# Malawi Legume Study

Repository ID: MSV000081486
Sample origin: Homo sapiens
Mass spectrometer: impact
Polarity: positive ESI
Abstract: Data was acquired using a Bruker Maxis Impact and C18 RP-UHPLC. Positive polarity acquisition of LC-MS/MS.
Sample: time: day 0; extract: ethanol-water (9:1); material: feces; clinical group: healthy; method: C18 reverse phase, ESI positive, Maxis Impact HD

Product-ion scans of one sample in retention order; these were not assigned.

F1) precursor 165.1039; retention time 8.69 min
{"ms2": [[105.0315,4],[106.0312,4],[107.0547,8],[116.9499,4],[118.0660,5],[123.0916,11],[124.0870,100],[125.0839,6],[131.0490,6],[135.1093,5],[148.0837,15]]}

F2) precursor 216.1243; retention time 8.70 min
{"ms2": [[80.9505,18],[90.9760,16],[135.0931,18],[148.0863,22],[148.9823,16],[156.0554,14],[162.0916,20],[175.1026,44],[189.1058,25],[198.1086,28],[216.1255,100]]}

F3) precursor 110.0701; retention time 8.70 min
{"ms2": [[90.9446,7],[95.0109,9],[97.0091,38],[106.0128,36],[110.0695,100]]}

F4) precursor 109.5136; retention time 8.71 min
{"ms2": [[88.0021,55],[93.0455,33],[97.0112,100],[106.0147,83]]}

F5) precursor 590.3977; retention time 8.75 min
{"ms2": [[117.0917,17],[123.0440,6],[175.1347,9],[186.1208,7],[233.1757,6],[244.1672,7],[276.0398,6],[291.2125,10],[311.2327,6],[313.1984,6],[338.0990,8],[428.9148,7],[587.2880,8],[587.4404,9],[587.5454,100],[588.3953,13],[588.5563,86],[590.4006,89]]}

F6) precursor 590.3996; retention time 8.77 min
{"ms2": [[81.0337,10],[117.0907,13],[158.9621,4],[175.1334,5],[186.1237,8],[216.9227,4],[218.9216,5],[233.1748,6],[244.1654,8],[302.2068,4],[305.8494,5],[576.5874,4],[587.4445,5],[587.5493,100],[588.3937,8],[588.5522,66],[588.8746,5],[590.4008,96]]}

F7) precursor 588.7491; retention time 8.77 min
{"ms2": [[117.0919,98],[175.1290,62],[186.1243,76],[215.1397,85],[235.9665,43],[247.8331,62],[255.1564,37],[273.1770,46],[299.1391,46],[302.7164,55],[337.1041,100],[340.7757,36],[457.0828,36],[510.1527,38],[533.4119,41],[546.0320,46],[586.4838,39],[588.7521,58]]}

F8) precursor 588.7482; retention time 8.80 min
{"ms2": [[117.0876,40],[175.1312,49],[176.1354,36],[184.8889,58],[186.1198,47],[215.1472,51],[233.1785,37],[243.8469,30],[244.1675,100],[255.1243,32],[271.1439,35],[300.1408,53],[302.7132,35],[353.2648,35],[389.2572,52],[494.8932,52],[560.1976,49],[564.3666,32]]}

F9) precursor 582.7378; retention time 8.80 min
{"ms2": [[87.0460,30],[87.0812,24],[99.0797,27],[117.0901,58],[184.8866,33],[186.1241,28],[195.9734,27],[233.1690,24],[244.1644,33],[247.8258,24],[263.2402,34],[299.1405,100],[337.1054,24],[352.8111,24],[380.0404,24],[400.2774,23],[579.4669,44],[579.8777,32]]}

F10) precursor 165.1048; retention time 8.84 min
{"ms2": [[83.0569,13],[109.9389,8],[124.0870,100],[125.0723,11],[126.0771,6],[148.0877,21]]}

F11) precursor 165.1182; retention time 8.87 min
{"ms2": [[83.0602,10],[84.0372,8],[119.9785,5],[123.0927,12],[124.0876,100],[125.0791,8],[125.1082,7],[147.0879,5],[148.0845,30],[149.0894,6]]}

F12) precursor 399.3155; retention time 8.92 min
{"ms2": [[77.9173,5],[85.0643,4],[92.9817,5],[102.1006,5],[127.1001,5],[135.0095,4],[184.8907,10],[185.1021,6],[186.0414,5],[232.9534,4],[233.0193,4],[243.2141,5],[257.9824,4],[313.3327,7],[337.1065,6],[352.7905,5],[397.1829,5],[399.3098,100]]}

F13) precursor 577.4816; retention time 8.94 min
{"ms2": [[83.0850,7],[87.0433,13],[134.9997,8],[184.8888,12],[195.9726,10],[200.1198,8],[217.0877,9],[243.8521,7],[243.9503,8],[263.2414,7],[264.2723,7],[287.1840,7],[337.0970,10],[393.9031,9],[575.3238,9],[575.3842,14],[575.4717,8],[577.4767,100]]}

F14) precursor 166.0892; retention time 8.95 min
{"ms2": [[83.0618,8],[84.0450,4],[115.9682,5],[123.0925,5],[124.0582,5],[124.0869,100],[125.0679,11],[148.0883,10]]}

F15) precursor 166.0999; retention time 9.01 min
{"ms2": [[107.0615,10],[124.0863,79],[125.0719,7],[125.0860,7],[148.0870,7],[166.0972,100]]}

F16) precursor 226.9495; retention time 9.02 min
{"ms2": [[90.9765,100],[125.0707,7],[132.9576,7],[139.0764,6],[140.9533,6],[147.0729,4],[148.0897,8],[158.9623,43],[159.9767,7],[161.9760,5],[165.1378,5],[175.1058,6],[182.8943,7],[187.0991,7],[209.0808,5],[211.1815,5],[213.1122,6],[218.0677,7]]}

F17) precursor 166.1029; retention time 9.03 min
{"ms2": [[83.0598,5],[107.0613,9],[120.0806,4],[124.0867,100],[125.0766,8],[126.0785,6],[148.0856,8],[150.0663,4]]}

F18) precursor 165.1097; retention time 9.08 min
{"ms2": [[84.0745,5],[107.0594,22],[108.0655,6],[122.0791,5],[124.0857,100],[125.0707,4],[125.0863,14],[147.0032,8],[147.1018,5],[148.0869,13],[150.0664,4],[165.1112,51]]}

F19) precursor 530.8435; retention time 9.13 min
{"ms2": [[89.0588,13],[90.9775,38],[101.0688,14],[126.0246,13],[158.9641,20],[200.9526,16],[225.0779,13],[226.9506,100],[249.9789,10],[289.1635,12],[294.9445,11],[298.9854,12],[307.0110,12],[315.9470,13],[323.1326,12],[349.9042,11],[362.9197,11],[528.5049,15]]}

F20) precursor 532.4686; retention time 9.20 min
{"ms2": [[90.9742,5],[158.9651,10],[184.8887,9],[190.9916,6],[226.9492,49],[293.1172,7],[296.2324,5],[298.9666,6],[337.0992,7],[355.0793,5],[417.0499,6],[420.7775,6],[488.9221,8],[518.2715,6],[529.3432,6],[530.2983,6],[530.3364,14],[532.4734,100]]}

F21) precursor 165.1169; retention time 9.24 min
{"ms2": [[83.0577,6],[100.9082,7],[123.0868,5],[124.0869,100],[125.0836,13],[148.0818,7],[149.0713,7]]}

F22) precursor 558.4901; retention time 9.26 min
{"ms2": [[81.0316,12],[89.0602,12],[171.1077,14],[184.2139,17],[203.1259,15],[226.9528,16],[283.2371,12],[309.1435,12],[309.1719,12],[321.9136,12],[372.1888,12],[405.1779,12],[421.8342,12],[515.3110,28],[556.2665,12],[556.3655,14],[556.4012,35],[558.4845,100]]}

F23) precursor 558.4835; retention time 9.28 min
{"ms2": [[87.0428,100],[90.9740,69],[120.9879,48],[173.9862,57],[177.1149,46],[226.9467,33],[251.1267,30],[311.2839,30],[317.1454,30],[317.8824,41],[326.8893,39],[337.0978,64],[420.8836,38],[421.8385,34],[434.9025,31],[442.0557,30],[469.3124,31],[556.4106,59]]}

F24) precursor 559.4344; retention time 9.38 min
{"ms2": [[87.0445,27],[99.0803,17],[158.9671,18],[223.1734,12],[256.2684,12],[265.2688,13],[282.2755,12],[300.2944,11],[305.2477,16],[337.1198,16],[457.2841,17],[515.3353,12],[515.8579,11],[538.5242,12],[556.5312,45],[557.3920,14],[557.5167,24],[559.4286,100]]}

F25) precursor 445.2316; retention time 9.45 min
{"ms2": [[90.9852,5],[142.8866,5],[226.9501,5],[251.1008,5],[259.0318,5],[263.9547,5],[273.1189,5],[309.1373,5],[353.1896,5],[375.2188,6],[387.2700,5],[399.2374,14],[442.4390,7],[443.2495,11],[443.2850,7],[443.3376,55],[443.4473,5],[445.2361,100]]}

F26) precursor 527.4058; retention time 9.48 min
{"ms2": [[245.1460,54],[248.1647,6],[250.2483,11],[263.9554,6],[271.2234,6],[295.1510,6],[327.2257,28],[328.2285,11],[335.1906,6],[349.2467,7],[436.9345,7],[483.2411,6],[506.4930,10],[524.5225,7],[525.1551,6],[525.2764,7],[525.3304,8],[527.4079,100]]}

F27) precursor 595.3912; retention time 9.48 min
{"ms2": [[146.9100,15],[161.0817,9],[169.0875,10],[206.1471,8],[245.1536,9],[248.2395,11],[269.1418,9],[327.2319,29],[328.2340,12],[339.1707,9],[350.1730,8],[423.1617,8],[481.2888,9],[527.4022,100],[528.4128,37],[592.3948,9],[593.3568,12],[595.3892,26]]}

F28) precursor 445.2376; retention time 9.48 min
{"ms2": [[102.0780,9],[123.0394,7],[140.0445,7],[179.0655,6],[238.9529,6],[253.9777,8],[259.0531,7],[300.1117,8],[315.0881,6],[333.1100,17],[353.2466,7],[376.0547,7],[389.1682,8],[443.2543,8],[443.2998,24],[443.3345,43],[443.4032,9],[445.2363,100]]}

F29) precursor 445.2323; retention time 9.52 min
{"ms2": [[87.9786,5],[121.0627,5],[133.0770,4],[137.0985,5],[149.1293,6],[179.0688,4],[259.0378,8],[304.9935,5],[315.0925,9],[389.1716,16],[399.2151,7],[399.2488,5],[442.0577,4],[442.3260,5],[443.2350,6],[443.3334,65],[443.4438,6],[445.2383,100]]}

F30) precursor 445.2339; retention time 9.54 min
{"ms2": [[90.9583,4],[100.1108,7],[165.0566,5],[181.0493,4],[181.1271,5],[209.0793,7],[237.1453,4],[263.1259,4],[299.0780,4],[315.0985,8],[331.9468,4],[360.2072,5],[389.1703,8],[399.2306,12],[400.2316,6],[443.2303,11],[443.3296,41],[445.2366,100]]}

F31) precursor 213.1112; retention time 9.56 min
{"ms2": [[112.1178,8],[128.0439,6],[153.0875,5],[165.0383,11],[213.1143,100]]}

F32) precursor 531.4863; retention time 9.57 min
{"ms2": [[90.9765,4],[113.0551,4],[133.0896,10],[158.9633,12],[184.8819,6],[184.9821,6],[191.0151,7],[206.1223,4],[226.9508,37],[263.2478,4],[264.2584,5],[359.1270,6],[362.9335,4],[368.9538,4],[453.4425,4],[529.4003,4],[529.4534,4],[531.4863,100]]}

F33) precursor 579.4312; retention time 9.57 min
{"ms2": [[87.0441,27],[101.0724,16],[235.0545,9],[263.1255,15],[263.9533,11],[294.1397,10],[299.1943,29],[300.2010,9],[325.2109,28],[326.2164,13],[355.8680,9],[366.1325,11],[408.0799,12],[535.9095,15],[576.3779,14],[577.3185,12],[577.3942,13],[579.4352,100]]}

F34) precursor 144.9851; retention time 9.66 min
{"ms2": [[121.9659,100],[123.9657,6],[131.9614,16],[144.9816,21]]}

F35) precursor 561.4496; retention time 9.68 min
{"ms2": [[101.0716,6],[148.0125,6],[153.1285,8],[180.1475,7],[181.1179,5],[212.2363,6],[226.9547,6],[279.2302,6],[326.8611,8],[422.9720,6],[427.2337,6],[443.7714,5],[544.4749,6],[558.4839,6],[559.3852,100],[559.5185,49],[559.8558,7],[561.4451,48]]}

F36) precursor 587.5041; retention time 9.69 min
{"ms2": [[90.9767,8],[123.0367,11],[156.0120,9],[158.9479,9],[184.8919,8],[233.0251,11],[299.1467,8],[368.9518,18],[384.9705,8],[385.9747,9],[494.9040,9],[537.3027,10],[569.4420,8],[584.4703,24],[584.8791,11],[585.2637,9],[585.9086,14],[587.5085,100]]}

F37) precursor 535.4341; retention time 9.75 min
{"ms2": [[252.2683,7],[264.2682,100],[265.2737,10],[282.2779,16],[520.5079,37],[521.5173,6],[535.4297,14]]}

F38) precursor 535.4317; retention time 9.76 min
{"ms2": [[252.2674,17],[264.2671,100],[265.2711,13],[282.2796,18],[502.5029,4],[520.5063,53],[521.5137,10],[535.4359,9]]}

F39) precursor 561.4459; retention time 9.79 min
{"ms2": [[101.0682,11],[191.0149,11],[252.2706,9],[264.2696,60],[265.2751,13],[282.2787,21],[297.1512,8],[337.1122,11],[415.2389,7],[496.0128,8],[515.3178,14],[546.5299,52],[547.5325,11],[559.2036,7],[559.3101,25],[559.3759,97],[559.5181,100],[561.4465,81]]}

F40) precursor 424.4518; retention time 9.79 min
{"ms2": [[88.0752,7],[90.9759,11],[180.9918,23],[183.9062,7],[191.0118,8],[237.0568,9],[267.2101,12],[277.0690,10],[279.1220,7],[309.1595,10],[347.1852,8],[354.9772,7],[359.0609,9],[363.1804,10],[377.3267,8],[422.0906,9],[422.4352,8],[424.4507,100]]}

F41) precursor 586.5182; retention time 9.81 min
{"ms2": [[123.0807,15],[195.9690,35],[233.0206,32],[249.1904,23],[263.9626,18],[305.2409,16],[321.9241,16],[337.1009,29],[386.9571,17],[437.6921,15],[494.9063,25],[582.8839,20],[583.3687,47],[583.4082,24],[583.4781,20],[583.8784,18],[584.3966,16],[586.5117,100]]}

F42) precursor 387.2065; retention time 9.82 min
{"ms2": [[82.9362,13],[101.0708,13],[132.9881,14],[152.0049,20],[169.0300,30],[179.0902,17],[192.0023,12],[201.0644,14],[241.9864,17],[255.1214,46],[257.9783,17],[272.1451,12],[307.0236,16],[341.0240,14],[341.1924,22],[385.1861,34],[385.2572,84],[385.2883,100]]}

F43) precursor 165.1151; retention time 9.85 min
{"ms2": [[83.0467,5],[84.0399,5],[107.0615,12],[123.8947,4],[124.0551,4],[124.0864,100],[125.0831,13],[138.1159,4],[147.1088,6],[148.0853,22]]}

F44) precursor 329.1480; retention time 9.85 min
{"ms2": [[90.9772,100],[111.0763,15],[123.0404,23],[148.0789,18],[149.0387,15],[149.0597,22],[158.9645,40],[165.1165,15],[181.1507,17],[196.1047,18],[207.1227,40],[215.1166,16],[218.9120,16],[233.8995,16],[255.1182,19],[283.1519,15],[327.1433,49],[327.2554,24]]}

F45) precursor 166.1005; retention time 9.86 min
{"ms2": [[83.0598,8],[84.0460,5],[124.0867,75],[125.0741,4],[125.0919,5],[148.0870,14],[166.0967,100]]}

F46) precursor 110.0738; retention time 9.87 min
{"ms2": [[88.0040,10],[96.9977,9],[110.0709,100]]}

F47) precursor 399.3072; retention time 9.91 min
{"ms2": [[87.9802,4],[123.0456,3],[147.9963,3],[190.0239,4],[203.0245,4],[211.1288,4],[215.0555,4],[229.2905,3],[232.1470,3],[254.0219,4],[261.1111,4],[270.9991,3],[272.1264,3],[281.1373,3],[355.9725,4],[366.0046,5],[397.2189,3],[399.3080,100]]}

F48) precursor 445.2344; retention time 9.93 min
{"ms2": [[90.9793,4],[100.1147,7],[133.0895,4],[159.1275,4],[206.8848,3],[226.9557,5],[255.1338,5],[333.1014,5],[337.1004,3],[380.1603,5],[389.1658,5],[390.1730,4],[399.2388,4],[400.2278,7],[443.2211,6],[443.2563,5],[443.3295,37],[445.2373,100]]}

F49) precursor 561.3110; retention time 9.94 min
{"ms2": [[90.9762,21],[269.0192,8],[295.1425,7],[310.3129,17],[338.1014,11],[357.1650,8],[393.1863,7],[412.2745,8],[423.0294,10],[443.9348,7],[515.3259,13],[517.0043,7],[555.2878,8],[558.9822,8],[559.2733,11],[559.3833,100],[559.4474,15],[559.5174,91]]}

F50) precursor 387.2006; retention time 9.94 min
{"ms2": [[121.0659,8],[137.0563,7],[169.0369,8],[185.8886,6],[206.0831,6],[217.1490,8],[238.9841,11],[255.1139,15],[257.0879,8],[271.8174,8],[291.1711,10],[341.1661,9],[341.1952,13],[385.1830,21],[385.2162,16],[385.2513,31],[385.2929,39],[387.1992,100]]}

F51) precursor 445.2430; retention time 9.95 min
{"ms2": [[179.0691,18],[195.9731,20],[213.9750,11],[226.9516,32],[243.9212,14],[265.0008,11],[277.1790,12],[295.2877,12],[301.1707,11],[313.0934,11],[316.0857,14],[331.9463,20],[343.1743,13],[389.1679,35],[399.2321,23],[443.2356,27],[443.3322,100],[443.4113,13]]}

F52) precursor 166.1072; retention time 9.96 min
{"ms2": [[84.0448,4],[124.0862,100],[125.0856,8],[148.0821,6]]}

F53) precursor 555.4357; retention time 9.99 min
{"ms2": [[169.0292,4],[177.0051,4],[226.9477,7],[233.9440,4],[235.9685,4],[273.1792,21],[274.1796,6],[299.1937,9],[301.2019,7],[327.2255,38],[423.1918,5],[464.9124,4],[509.3667,5],[552.6517,5],[553.3477,23],[553.5909,4],[553.8481,12],[555.4375,100]]}

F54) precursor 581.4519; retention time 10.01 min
{"ms2": [[175.0315,5],[195.9700,7],[200.1277,5],[235.9657,10],[264.2802,5],[299.1928,59],[300.2002,9],[301.1927,7],[317.0254,5],[327.2263,41],[328.2384,9],[388.9806,9],[399.9314,6],[446.2597,5],[546.4989,7],[560.3740,5],[564.5626,5],[581.4485,100]]}

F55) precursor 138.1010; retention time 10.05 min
{"ms2": [[98.0673,5],[110.0630,8],[110.0977,7],[121.0873,13],[138.1021,100]]}

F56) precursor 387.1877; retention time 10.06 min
{"ms2": [[81.0718,26],[99.0477,34],[104.0066,25],[169.0333,85],[179.1125,21],[191.0150,21],[200.0629,28],[218.0775,26],[219.0914,22],[226.0175,22],[253.1209,26],[272.1128,29],[311.1464,21],[312.1660,27],[341.1939,45],[352.2130,26],[385.2027,21],[385.2568,100]]}

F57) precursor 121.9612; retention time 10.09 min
{"ms2": [[114.9242,9],[120.0575,6],[121.9646,100]]}

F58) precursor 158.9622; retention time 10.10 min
{"ms2": [[90.9765,100],[108.9983,5],[143.0595,5]]}

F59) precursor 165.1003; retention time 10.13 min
{"ms2": [[79.0526,5],[107.0610,13],[122.0942,5],[122.9770,7],[123.0645,5],[123.0942,6],[124.0861,100],[125.0684,6],[125.0902,7],[147.0901,8],[148.0874,17],[149.0792,4],[163.0995,5]]}

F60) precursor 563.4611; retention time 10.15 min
{"ms2": [[83.0837,5],[263.2378,9],[282.2737,12],[310.3126,12],[362.9276,9],[369.2227,7],[474.9236,7],[515.3258,6],[560.3085,6],[560.3771,13],[560.4687,8],[560.5172,14],[560.8763,8],[561.2396,9],[561.3301,100],[561.4864,6],[561.5243,7],[563.4641,43]]}

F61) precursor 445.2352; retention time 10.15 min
{"ms2": [[90.9751,6],[113.0613,5],[123.0831,6],[148.9368,5],[233.1754,4],[259.0335,7],[306.0114,5],[315.0985,11],[332.9385,5],[341.1873,6],[343.1399,7],[375.9590,5],[399.2235,13],[442.3156,6],[443.1709,4],[443.2158,12],[443.3366,50],[445.2371,100]]}

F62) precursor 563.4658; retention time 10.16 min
{"ms2": [[90.9809,10],[158.9634,8],[166.0921,7],[219.1355,7],[226.9504,17],[263.2354,11],[295.8997,6],[346.9793,7],[448.8831,7],[515.3181,14],[526.8615,8],[560.3198,7],[560.3885,15],[560.4601,13],[560.5196,19],[561.3265,100],[561.3966,13],[561.5303,10]]}

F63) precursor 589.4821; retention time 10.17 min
{"ms2": [[105.0022,9],[123.0448,10],[154.9983,10],[176.1166,9],[195.9723,12],[209.1131,8],[231.0936,8],[263.9491,10],[269.1375,9],[276.9830,8],[343.0748,9],[554.3617,9],[585.4960,9],[586.4281,13],[586.4935,43],[587.4835,10],[587.5441,100],[589.4830,46]]}

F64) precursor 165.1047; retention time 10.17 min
{"ms2": [[123.0894,4],[124.0863,100],[125.0789,5],[148.0846,22]]}

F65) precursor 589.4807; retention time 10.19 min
{"ms2": [[101.0695,5],[195.9803,6],[204.1054,5],[226.9536,7],[295.1759,6],[336.8906,6],[337.1038,8],[348.0644,7],[370.8891,6],[400.2029,6],[540.6627,6],[585.4842,14],[586.4128,10],[586.4852,87],[587.2806,8],[587.4922,22],[587.5521,81],[589.4784,100]]}

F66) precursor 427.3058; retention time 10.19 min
{"ms2": [[134.9820,8],[137.1092,9],[177.0869,7],[179.1040,8],[189.0173,8],[197.0874,9],[205.0197,11],[222.1561,11],[223.1326,7],[226.9526,11],[255.1298,10],[282.2064,8],[327.2319,10],[357.1793,11],[425.1595,10],[425.2225,25],[425.2676,8],[427.3047,100]]}

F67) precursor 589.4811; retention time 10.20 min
{"ms2": [[97.1005,9],[103.0141,10],[123.0392,8],[152.0787,7],[195.9633,11],[233.0266,14],[244.1010,9],[274.1437,8],[309.1319,8],[310.3117,10],[331.9390,7],[352.8916,11],[422.8853,8],[565.8585,8],[586.3824,8],[586.4852,24],[587.5471,100],[589.4785,65]]}

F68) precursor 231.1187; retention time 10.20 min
{"ms2": [[87.9762,50],[90.9744,70],[109.0655,41],[122.9662,45],[131.0583,45],[134.9972,34],[139.0877,36],[148.0800,34],[149.0528,34],[149.0898,59],[172.0862,100],[188.0917,36],[190.0947,36],[190.1328,43],[191.8991,39],[202.1047,43],[204.1476,52],[213.0964,30]]}

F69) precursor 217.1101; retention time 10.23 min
{"ms2": [[80.9510,100],[82.9433,84],[90.9759,49],[136.0894,68],[147.0900,81],[149.0876,81],[150.9304,46],[177.1089,73],[186.0972,78],[191.0471,86],[215.0062,51]]}

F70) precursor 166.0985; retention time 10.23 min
{"ms2": [[124.0868,92],[125.0827,15],[149.0837,5],[166.0974,100]]}

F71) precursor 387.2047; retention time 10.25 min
{"ms2": [[84.0431,8],[104.0097,15],[123.0382,11],[170.0511,8],[179.1056,12],[198.0642,10],[216.9276,9],[251.1179,30],[253.1076,12],[283.1432,15],[286.1320,13],[297.8983,9],[339.3483,12],[341.1957,38],[371.2195,10],[385.1800,18],[385.2531,100],[385.3013,20]]}

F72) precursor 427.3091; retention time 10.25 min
{"ms2": [[121.1013,5],[123.0425,5],[158.9648,6],[178.0901,4],[195.0970,4],[212.0722,6],[215.0488,4],[235.1281,5],[239.1271,6],[265.1441,7],[279.1144,5],[310.0994,6],[319.1436,5],[359.1866,7],[425.1570,5],[425.2159,23],[425.3102,8],[427.3067,100]]}

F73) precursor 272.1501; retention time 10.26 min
{"ms2": [[104.0158,11],[107.0580,7],[134.0771,9],[134.9891,7],[148.0876,37],[149.0800,7],[153.9180,11],[157.0879,7],[205.0364,7],[213.0904,7],[219.1228,10],[227.1072,8],[230.1409,50],[231.1313,25],[246.1962,7],[254.2456,8],[270.2774,26],[272.1501,100]]}

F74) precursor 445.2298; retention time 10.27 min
{"ms2": [[100.1152,9],[101.0690,9],[122.9987,10],[195.9991,8],[199.0952,10],[237.1427,9],[255.0079,9],[259.0366,17],[297.1365,10],[315.1012,11],[333.1044,15],[337.0907,8],[389.1674,11],[390.1801,14],[399.2272,15],[442.2558,12],[443.2251,12],[443.3344,100]]}
